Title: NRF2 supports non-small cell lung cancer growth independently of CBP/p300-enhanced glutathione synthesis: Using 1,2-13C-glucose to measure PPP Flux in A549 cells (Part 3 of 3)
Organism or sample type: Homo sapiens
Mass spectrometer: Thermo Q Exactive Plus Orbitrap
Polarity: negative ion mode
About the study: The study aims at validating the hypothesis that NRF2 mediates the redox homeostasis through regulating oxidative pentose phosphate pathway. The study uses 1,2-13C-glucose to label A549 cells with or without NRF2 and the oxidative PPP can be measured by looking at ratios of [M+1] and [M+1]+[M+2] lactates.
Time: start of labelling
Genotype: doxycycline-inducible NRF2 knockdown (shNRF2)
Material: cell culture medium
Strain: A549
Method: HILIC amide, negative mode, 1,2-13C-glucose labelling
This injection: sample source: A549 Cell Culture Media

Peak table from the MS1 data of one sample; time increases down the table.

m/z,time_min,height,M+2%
223.019,0.15,1.4e5,-
112.014,0.15,1.2e5,-
379.252,0.15,9.7e4,-
297.153,0.15,8.6e4,-
100.039,0.15,8.4e4,-
95.980,0.15,6.9e4,-
154.946,0.16,1.4e5,-
248.998,0.16,7.7e4,-
125.899,0.16,8.8e4,-
73.028,0.16,8.5e5,-
65.013,0.16,7.8e5,-
69.008,0.16,7.6e5,-
87.044,0.16,6.8e5,-
248.845,0.16,3.3e5,-
425.123,0.16,6.8e4,-
370.916,0.17,1.3e5,-
248.952,0.17,1.0e5,-
562.873,0.17,8.9e4,-
328.070,0.17,7.9e4,-
292.946,0.17,7.0e4,-
268.942,0.17,8.9e4,-
262.988,0.19,8.6e4,-
194.973,0.19,1.1e5,-
196.971,0.19,1.1e5,-
238.949,0.19,9.2e4,-
134.059,0.19,7.1e4,-
232.975,0.20,2.2e5,-
171.067,0.20,1.1e6,-
159.067,0.20,1.1e6,-
116.024,0.20,1.0e6,-
90.008,0.20,8.1e5,-
121.051,0.20,7.6e5,-
123.055,0.20,7.5e5,10
144.056,0.20,6.3e5,32
122.035,0.20,5.6e5,-
198.078,0.20,5.4e5,-
172.062,0.20,5.2e5,-
96.055,0.20,5.1e5,-
117.019,0.20,5.0e5,-
173.082,0.20,4.9e5,-
